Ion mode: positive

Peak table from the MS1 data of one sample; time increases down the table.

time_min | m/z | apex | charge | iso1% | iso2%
15.66 | 586.449 | 5.2e1 | - | - | -
15.66 | 102.078 | 4.8e1 | - | - | -
15.66 | 641.289 | 4.1e1 | - | - | -
15.67 | 746.475 | 8.0e1 | - | - | -
15.67 | 717.278 | 7.5e1 | - | - | -
15.67 | 734.443 | 7.3e1 | - | - | -
15.67 | 531.398 | 6.4e1 | - | - | -
15.67 | 701.280 | 6.2e1 | - | - | -
15.67 | 699.394 | 6.0e1 | - | - | -
15.67 | 337.274 | 4.7e1 | - | - | -
15.67 | 965.614 | 3.9e1 | - | - | -
15.68 | 731.443 | 1.4e2 | - | - | -
15.68 | 640.294 | 7.2e1 | - | - | -
15.68 | 607.299 | 6.7e1 | - | - | -
15.68 | 695.370 | 6.1e1 | - | - | -
15.68 | 491.368 | 6.0e1 | 1 | 37 | -
15.68 | 692.420 | 4.5e1 | - | - | -
15.68 | 754.509 | 4.2e1 | - | - | -
15.69 | 969.577 | 1.3e2 | 1 | 68 | -
15.69 | 726.475 | 9.6e1 | - | - | -
15.69 | 703.290 | 7.1e1 | - | - | -
15.69 | 617.506 | 7.1e1 | - | - | -
15.69 | 693.414 | 6.6e1 | 1 | 70 | -
15.69 | 715.465 | 6.0e1 | - | - | -
15.69 | 987.582 | 4.8e1 | - | - | -
15.69 | 675.440 | 4.8e1 | - | - | -
15.70 | 685.283 | 1.0e2 | 1 | 52 | -
15.70 | 657.287 | 5.6e1 | - | - | -
15.70 | 863.468 | 4.5e1 | - | - | -
15.70 | 847.513 | 1.0e2 | - | - | -
15.70 | 729.449 | 9.6e1 | - | - | -
15.70 | 691.274 | 9.0e1 | 1 | 45 | -
15.70 | 728.459 | 7.5e1 | - | - | -
15.70 | 636.269 | 6.6e1 | - | - | -
15.70 | 598.488 | 4.7e1 | - | - | -
15.70 | 735.278 | 4.6e1 | - | - | -
15.70 | 883.462 | 4.0e1 | - | - | -
15.71 | 988.617 | 1.1e2 | 1 | 58 | -
15.71 | 1009.548 | 5.8e1 | - | - | -
15.71 | 750.464 | 4.9e1 | - | - | -
15.71 | 243.884 | 4.3e1 | - | - | -
15.71 | 182.961 | 3.9e1 | - | - | -
15.71 | 709.475 | 3.9e1 | - | - | -
15.72 | 656.273 | 4.1e1 | - | - | -
15.73 | 659.256 | 8.3e1 | - | - | -
15.73 | 651.281 | 7.8e1 | - | - | -
15.73 | 722.448 | 4.9e1 | - | - | -
15.74 | 659.249 | 9.8e1 | - | - | -
15.74 | 724.474 | 7.2e1 | - | - | -
15.74 | 705.390 | 7.1e1 | - | - | -
15.74 | 600.415 | 6.8e1 | - | - | -
15.74 | 975.563 | 6.5e1 | 1 | 58 | -
15.74 | 708.460 | 4.6e1 | - | - | -
15.74 | 792.517 | 4.1e1 | - | - | -
15.74 | 643.264 | 3.8e1 | - | - | -
15.75 | 653.267 | 7.3e1 | 1 | 48 | -
15.75 | 805.518 | 1.4e2 | - | - | -
15.75 | 729.456 | 1.0e2 | - | - | -
15.75 | 653.276 | 6.3e1 | - | - | -
15.75 | 652.276 | 4.6e1 | - | - | -
15.75 | 704.413 | 4.2e1 | - | - | -
15.76 | 834.553 | 7.7e1 | - | - | -
15.76 | 748.476 | 6.5e1 | - | - | -
15.76 | 578.265 | 5.5e1 | - | - | -
15.76 | 977.573 | 5.3e1 | - | - | -
15.77 | 788.508 | 1.6e2 | - | - | -
15.77 | 730.485 | 1.3e2 | - | - | -
15.77 | 747.486 | 1.3e2 | - | - | -
15.77 | 810.529 | 7.3e1 | - | - | -
15.77 | 545.405 | 3.9e1 | - | - | -
15.78 | 780.515 | 1.6e2 | - | - | -
15.78 | 614.492 | 5.4e1 | - | - | -
15.78 | 709.459 | 5.3e1 | - | - | -
15.79 | 761.437 | 7.1e1 | - | - | -
15.79 | 715.456 | 5.1e1 | - | - | -
15.79 | 835.566 | 4.8e1 | - | - | -
15.79 | 971.603 | 4.2e1 | - | - | -
15.80 | 728.448 | 7.3e1 | - | - | -
15.80 | 596.473 | 4.1e1 | - | - | -
15.80 | 985.571 | 9.2e1 | - | - | -
15.80 | 775.515 | 5.2e1 | - | - | -
15.80 | 557.389 | 3.9e1 | - | - | -
15.81 | 805.482 | 1.3e2 | - | - | -
15.81 | 868.567 | 1.2e2 | 1 | 65 | 43
15.81 | 793.464 | 1.1e2 | - | - | -
15.81 | 725.409 | 1.0e2 | - | - | -
15.81 | 503.339 | 7.4e1 | - | - | -
15.81 | 515.370 | 6.8e1 | - | - | -
15.81 | 687.421 | 5.6e1 | - | - | -
15.81 | 740.515 | 5.1e1 | - | - | -
15.81 | 735.471 | 5.0e1 | - | - | -
15.81 | 349.236 | 4.5e1 | - | - | -
15.81 | 895.577 | 4.1e1 | - | - | -
15.82 | 739.383 | 1.1e2 | - | - | -
15.82 | 746.455 | 1.0e2 | - | - | -
15.82 | 727.451 | 8.4e1 | - | - | -
15.82 | 891.587 | 8.2e1 | 1 | 61 | -
15.82 | 569.420 | 8.1e1 | - | - | -
15.82 | 842.536 | 8.0e1 | - | - | -
15.82 | 651.420 | 7.9e1 | - | - | -
15.82 | 489.347 | 7.8e1 | - | - | -
15.82 | 720.445 | 7.6e1 | - | - | -
15.82 | 964.621 | 7.0e1 | 1 | 65 | -
15.82 | 665.386 | 5.8e1 | - | - | -
15.82 | 835.451 | 5.4e1 | - | - | -
15.82 | 887.544 | 4.8e1 | - | - | -
15.82 | 463.304 | 4.6e1 | - | - | -
15.83 | 649.394 | 1.6e2 | - | - | -
15.83 | 792.478 | 1.6e2 | - | - | -
15.83 | 583.408 | 1.5e2 | 1 | 39 | -
15.83 | 907.584 | 1.5e2 | 1 | 72 | -
15.83 | 754.489 | 1.4e2 | - | - | -
15.83 | 837.462 | 1.4e2 | - | - | -
15.83 | 913.426 | 1.2e2 | 1 | 47 | 107
15.83 | 692.437 | 1.1e2 | - | - | -
15.83 | 547.396 | 9.4e1 | - | - | -
15.83 | 559.394 | 8.8e1 | - | - | -
15.83 | 717.403 | 7.5e1 | - | - | -
15.83 | 705.423 | 7.4e1 | 1 | 70 | -
15.83 | 707.462 | 7.0e1 | - | - | -
15.83 | 773.369 | 6.5e1 | - | - | -
15.83 | 655.426 | 5.7e1 | - | - | -
15.83 | 762.451 | 5.6e1 | - | - | -
15.83 | 875.526 | 5.5e1 | 1 | 59 | -
15.83 | 708.434 | 5.1e1 | - | - | -
15.83 | 809.534 | 4.8e1 | - | - | -
15.83 | 740.375 | 4.7e1 | - | - | -
15.83 | 689.422 | 4.1e1 | - | - | -
15.84 | 718.434 | 1.6e2 | - | - | -
15.84 | 650.427 | 1.3e2 | - | - | -
15.84 | 335.257 | 1.1e2 | - | - | -
15.84 | 607.300 | 8.2e1 | - | - | -
15.84 | 779.408 | 8.1e1 | - | - | -
15.84 | 547.405 | 8.0e1 | 1 | 47 | -
15.84 | 886.569 | 6.0e1 | - | - | -
15.84 | 703.432 | 5.8e1 | 1 | 68 | -
15.84 | 894.573 | 5.5e1 | - | - | -
15.84 | 647.386 | 5.1e1 | - | - | -
15.84 | 865.493 | 4.5e1 | - | - | -
15.84 | 181.119 | 4.3e1 | - | - | -
15.85 | 850.567 | 1.2e2 | 1 | 62 | -
15.85 | 601.422 | 9.2e1 | - | - | -
15.85 | 738.491 | 9.0e1 | - | - | -
15.85 | 791.513 | 7.2e1 | - | - | -
15.85 | 777.430 | 6.2e1 | - | - | -
15.85 | 618.430 | 4.9e1 | - | - | -
15.85 | 872.538 | 3.9e1 | - | - | -
15.85 | 860.519 | 3.9e1 | - | - | -
15.86 | 725.416 | 9.9e1 | - | - | -
15.86 | 599.419 | 7.4e1 | - | - | -
15.86 | 507.393 | 6.1e1 | - | - | -
15.86 | 177.054 | 5.3e1 | - | - | -
15.86 | 626.453 | 4.8e1 | - | - | -
15.86 | 676.450 | 3.8e1 | - | - | -
15.86 | 843.471 | 9.5e1 | - | - | -
15.86 | 625.440 | 8.5e1 | - | - | -
15.86 | 967.563 | 5.8e1 | 1 | 53 | -
15.86 | 311.234 | 5.7e1 | - | - | -
15.86 | 391.281 | 4.5e1 | - | - | -
15.86 | 871.529 | 4.4e1 | - | - | -
15.86 | 631.392 | 4.3e1 | - | - | -
15.87 | 769.542 | 6.2e1 | - | - | -
15.87 | 863.540 | 4.3e1 | - | - | -
15.88 | 738.519 | 9.1e1 | - | - | -
15.88 | 643.452 | 6.6e1 | - | - | -
15.88 | 963.594 | 4.9e1 | - | - | -
15.88 | 555.524 | 3.8e1 | - | - | -
15.89 | 967.551 | 5.5e1 | - | - | -
15.89 | 905.537 | 5.1e1 | - | - | -
15.90 | 781.522 | 7.5e1 | - | - | -
15.90 | 912.541 | 4.5e1 | - | - | -
15.91 | 768.555 | 8.8e1 | - | - | -
15.91 | 742.525 | 8.4e1 | - | - | -
15.91 | 554.511 | 8.2e1 | - | - | -
15.91 | 724.352 | 7.6e1 | - | - | -
15.91 | 689.431 | 5.5e1 | - | - | -
15.91 | 352.320 | 3.8e1 | - | - | -
15.91 | 730.491 | 1.5e2 | - | - | -
15.91 | 729.448 | 1.1e2 | - | - | -
15.91 | 805.513 | 9.9e1 | - | - | -
15.91 | 741.414 | 9.2e1 | - | - | -
15.91 | 567.399 | 9.1e1 | - | - | -
15.91 | 821.472 | 8.7e1 | - | - | -
15.91 | 685.246 | 7.2e1 | 1 | 67 | -
15.91 | 584.437 | 7.2e1 | - | - | -
15.91 | 799.535 | 6.2e1 | - | - | -
15.91 | 865.481 | 6.1e1 | - | - | -
15.91 | 614.485 | 6.1e1 | - | - | -
15.91 | 527.370 | 4.7e1 | - | - | -
15.91 | 779.529 | 4.4e1 | - | - | -
15.91 | 663.367 | 4.4e1 | - | - | -
15.91 | 940.615 | 4.4e1 | - | - | -
15.92 | 788.485 | 1.4e2 | - | - | -
15.92 | 505.351 | 8.1e1 | 1 | 36 | -
15.92 | 837.591 | 6.4e1 | - | - | -
15.92 | 651.439 | 6.1e1 | - | - | -
15.92 | 285.296 | 5.9e1 | - | - | -
15.92 | 714.473 | 5.5e1 | - | - | -
15.92 | 702.448 | 5.4e1 | - | - | -
15.92 | 641.282 | 4.5e1 | - | - | -
15.92 | 586.427 | 4.5e1 | - | - | -
15.92 | 905.517 | 4.4e1 | - | - | -
15.92 | 672.281 | 4.3e1 | - | - | -
15.92 | 838.579 | 4.3e1 | - | - | -
15.93 | 653.261 | 1.2e2 | 1 | 52 | -
15.93 | 707.425 | 1.1e2 | - | - | -
15.93 | 690.464 | 1.1e2 | - | - | -
15.93 | 954.573 | 8.2e1 | - | - | -
15.93 | 765.468 | 5.5e1 | - | - | -
15.93 | 743.432 | 4.7e1 | - | - | -
15.93 | 635.247 | 4.6e1 | - | - | -
15.93 | 563.464 | 4.4e1 | - | - | -
15.93 | 703.250 | 3.9e1 | - | - | -
15.93 | 603.449 | 3.8e1 | - | - | -
15.94 | 636.260 | 1.2e2 | - | - | -
15.94 | 897.433 | 5.8e1 | 1 | 58 | 102
15.94 | 736.464 | 5.6e1 | - | - | -
15.94 | 687.257 | 5.1e1 | 1 | 56 | -
15.94 | 742.407 | 4.9e1 | - | - | -
15.95 | 724.476 | 5.0e1 | - | - | -
15.95 | 648.415 | 5.0e1 | - | - | -
15.96 | 671.271 | 7.9e1 | - | - | -
15.96 | 595.476 | 7.0e1 | 1 | 43 | -
15.96 | 651.426 | 6.4e1 | - | - | -
15.96 | 467.278 | 5.6e1 | - | - | -
15.96 | 656.281 | 5.3e1 | - | - | -
15.96 | 315.194 | 5.2e1 | - | - | -
15.96 | 960.661 | 3.9e1 | - | - | -
15.97 | 633.417 | 1.6e2 | 1 | 49 | -
15.97 | 383.257 | 1.2e2 | - | - | -
15.97 | 616.415 | 1.0e2 | - | - | -
15.97 | 935.637 | 5.4e1 | - | - | -
15.97 | 940.591 | 5.2e1 | - | - | -
15.97 | 391.280 | 4.4e1 | - | - | -
15.97 | 317.207 | 1.4e2 | - | - | -
15.97 | 435.288 | 1.1e2 | 1 | 33 | -
15.97 | 645.267 | 1.1e2 | 1 | 49 | -
15.97 | 754.533 | 1.1e2 | - | - | -
15.97 | 451.280 | 9.7e1 | 1 | 39 | -
15.97 | 381.243 | 7.2e1 | - | - | -
15.97 | 666.415 | 4.8e1 | - | - | -
15.97 | 382.246 | 4.2e1 | - | - | -
15.98 | 833.482 | 1.1e2 | - | - | -
15.98 | 655.280 | 9.9e1 | - | - | -
15.98 | 665.397 | 7.2e1 | - | - | -
15.98 | 661.414 | 6.3e1 | - | - | -
15.98 | 584.432 | 6.2e1 | - | - | -
15.98 | 749.417 | 5.6e1 | - | - | -
15.98 | 486.257 | 5.2e1 | 2 | 49 | -
15.98 | 399.250 | 4.1e1 | - | - | -
15.99 | 573.483 | 1.3e2 | 1 | 45 | -
15.99 | 660.428 | 7.2e1 | - | - | -
15.99 | 866.519 | 6.6e1 | - | - | -
15.99 | 871.496 | 6.6e1 | - | - | -
15.99 | 969.566 | 3.8e1 | - | - | -
16.00 | 730.499 | 1.0e2 | - | - | -
16.00 | 313.270 | 9.8e1 | 1 | 27 | -
16.00 | 911.536 | 8.2e1 | 1 | 53 | 27
16.00 | 871.509 | 5.8e1 | - | - | -
16.00 | 860.517 | 4.8e1 | - | - | -
16.01 | 574.482 | 6.3e1 | - | - | -
16.01 | 507.401 | 6.0e1 | - | - | -
16.01 | 352.314 | 4.1e1 | - | - | -
16.02 | 691.467 | 4.4e1 | - | - | -
16.02 | 743.456 | 4.4e1 | - | - | -
16.02 | 467.375 | 4.2e1 | - | - | -
16.02 | 707.457 | 5.1e1 | - | - | -
16.02 | 593.279 | 4.7e1 | - | - | -
16.02 | 688.442 | 4.2e1 | - | - | -
16.03 | 834.568 | 1.2e2 | - | - | -
16.03 | 786.465 | 1.0e2 | - | - | -
16.03 | 543.364 | 7.5e1 | - | - | -
16.03 | 906.567 | 7.0e1 | - | - | -
16.03 | 629.465 | 6.9e1 | - | - | -
16.03 | 714.470 | 6.4e1 | - | - | -
16.03 | 647.391 | 5.0e1 | - | - | -
16.03 | 688.417 | 4.5e1 | - | - | -
16.04 | 889.576 | 1.4e2 | 1 | 76 | -
16.04 | 745.426 | 1.4e2 | 1 | 50 | -
16.04 | 503.335 | 9.2e1 | - | - | -
16.05 | 779.423 | 5.9e1 | - | - | -
16.05 | 574.499 | 4.8e1 | - | - | -
16.05 | 706.408 | 4.5e1 | - | - | -
16.05 | 765.463 | 4.3e1 | - | - | -
16.06 | 705.389 | 1.2e2 | - | - | -
16.06 | 739.398 | 8.6e1 | - | - | -
16.06 | 835.567 | 6.6e1 | - | - | -
16.07 | 796.516 | 5.5e1 | - | - | -
16.07 | 805.517 | 4.9e1 | - | - | -
16.08 | 782.561 | 1.2e2 | - | - | -
16.08 | 707.449 | 6.3e1 | - | - | -
16.08 | 805.509 | 5.8e1 | - | - | -
16.08 | 911.517 | 4.7e1 | - | - | -
16.08 | 426.391 | 4.6e1 | - | - | -
16.08 | 177.053 | 4.3e1 | - | - | -
16.08 | 724.487 | 4.1e1 | - | - | -
16.08 | 754.512 | 1.3e2 | - | - | -
16.08 | 672.418 | 7.5e1 | - | - | -
16.08 | 595.466 | 5.5e1 | - | - | -
16.08 | 802.523 | 5.2e1 | - | - | -
16.08 | 800.547 | 5.1e1 | - | - | -
16.08 | 188.959 | 3.9e1 | - | - | -
16.09 | 383.360 | 6.4e1 | - | - | -
16.09 | 584.404 | 5.2e1 | - | - | -
16.09 | 391.282 | 4.9e1 | - | - | -
16.09 | 760.500 | 4.4e1 | - | - | -
16.10 | 804.538 | 4.2e1 | - | - | -
16.10 | 489.351 | 4.2e1 | - | - | -
16.11 | 620.262 | 6.8e1 | - | - | -
16.11 | 766.463 | 6.6e1 | - | - | -
16.11 | 861.497 | 6.3e1 | - | - | -
16.11 | 815.496 | 6.0e1 | 1 | 72 | -
16.11 | 713.449 | 5.0e1 | - | - | -
16.11 | 675.445 | 5.0e1 | - | - | -
16.12 | 866.582 | 7.6e1 | - | - | -
16.12 | 867.599 | 5.1e1 | - | - | -
16.12 | 802.538 | 4.9e1 | - | - | -
16.13 | 817.474 | 1.4e2 | 1 | 58 | 29
16.13 | 628.464 | 9.0e1 | - | - | -
16.13 | 783.469 | 5.7e1 | - | - | -
16.13 | 773.485 | 3.8e1 | - | - | -
16.13 | 712.450 | 9.5e1 | - | - | -
16.13 | 714.466 | 9.4e1 | - | - | -
16.13 | 641.477 | 8.7e1 | 1 | 49 | -
16.13 | 771.425 | 7.4e1 | - | - | -
16.13 | 921.597 | 7.0e1 | - | - | -
16.13 | 778.490 | 6.3e1 | - | - | -
16.13 | 732.460 | 5.3e1 | - | - | -
16.13 | 381.251 | 5.2e1 | - | - | -
16.13 | 190.959 | 4.0e1 | - | - | -
16.14 | 737.409 | 7.0e1 | - | - | -
16.14 | 777.445 | 6.9e1 | - | - | -
16.14 | 721.443 | 6.0e1 | - | - | -
16.14 | 922.612 | 5.4e1 | - | - | -
16.15 | 336.320 | 1.2e2 | - | - | -
16.15 | 690.455 | 6.2e1 | - | - | -
16.16 | 381.245 | 4.9e1 | - | - | -
16.16 | 383.256 | 4.7e1 | - | - | -
16.17 | 102.128 | 1.1e2 | - | - | -
16.17 | 672.425 | 8.1e1 | 1 | 59 | -
16.17 | 715.474 | 5.1e1 | - | - | -
16.17 | 451.278 | 4.2e1 | 1 | 39 | -
16.17 | 316.200 | 3.9e1 | - | - | -
16.18 | 600.415 | 9.8e1 | - | - | -
16.18 | 653.296 | 9.2e1 | - | - | -
16.18 | 617.415 | 7.4e1 | - | - | -
16.18 | 317.208 | 5.3e1 | - | - | -
16.19 | 601.425 | 1.0e2 | - | - | -
16.19 | 108.906 | 9.3e1 | - | - | -
16.19 | 674.435 | 9.0e1 | 1 | 56 | -
16.19 | 599.403 | 8.6e1 | - | - | -
16.19 | 391.275 | 4.8e1 | - | - | -
16.19 | 570.496 | 4.6e1 | - | - | -
16.19 | 953.571 | 3.9e1 | - | - | -
16.19 | 831.501 | 7.4e1 | - | - | -
16.19 | 817.493 | 7.1e1 | - | - | -
16.19 | 567.416 | 6.4e1 | 1 | 47 | 49
16.19 | 812.534 | 5.4e1 | - | - | -
16.19 | 713.453 | 4.5e1 | - | - | -
16.19 | 229.139 | 3.9e1 | - | - | -
16.20 | 106.907 | 9.8e1 | - | - | -
16.20 | 144.982 | 5.6e1 | - | - | -
16.20 | 142.097 | 3.9e1 | - | - | -
16.21 | 583.424 | 8.8e1 | - | - | -
16.21 | 826.560 | 6.6e1 | - | - | -
16.21 | 818.512 | 5.3e1 | - | - | -
16.23 | 716.565 | 1.2e2 | 1 | 38 | -
16.24 | 102.075 | 7.3e1 | - | - | -
16.24 | 738.541 | 4.5e1 | - | - | -
16.24 | 367.335 | 4.4e1 | - | - | -
16.25 | 554.519 | 4.7e1 | - | - | -
16.27 | 677.267 | 8.9e1 | - | - | -
16.27 | 257.127 | 8.2e1 | - | - | -
16.27 | 661.271 | 6.4e1 | - | - | -
16.27 | 627.283 | 5.8e1 | - | - | -
16.28 | 703.282 | 1.1e2 | 1 | 36 | -
16.28 | 283.145 | 7.0e1 | - | - | -
16.28 | 749.172 | 6.5e1 | - | - | -
16.28 | 273.124 | 4.8e1 | 2 | 49 | -
16.28 | 1295.549 | 4.5e1 | 1 | 75 | -
16.28 | 644.271 | 4.2e1 | - | - | -
16.28 | 320.137 | 4.2e1 | - | - | -
16.29 | 1245.563 | 1.6e2 | 1 | 70 | -
16.29 | 1279.569 | 1.1e2 | 1 | 69 | 35
16.29 | 389.133 | 9.2e1 | 1 | 29 | -
16.29 | 707.286 | 8.4e1 | - | - | -
16.29 | 729.285 | 8.0e1 | - | - | -
16.29 | 1251.529 | 6.4e1 | 1 | 87 | 48
16.29 | 676.296 | 4.5e1 | - | - | -
16.30 | 662.298 | 1.2e2 | - | - | -
16.30 | 706.277 | 9.8e1 | - | - | -
16.30 | 663.301 | 9.7e1 | - | - | -
16.30 | 716.318 | 7.9e1 | - | - | -
16.30 | 740.291 | 5.4e1 | - | - | -
16.30 | 735.282 | 4.5e1 | - | - | -
16.30 | 1278.549 | 3.9e1 | - | - | -
16.30 | 612.546 | 1.6e2 | - | - | -
16.30 | 1230.579 | 1.4e2 | 1 | 54 | 19
16.30 | 714.305 | 1.3e2 | - | - | -
16.30 | 682.319 | 1.1e2 | - | - | -
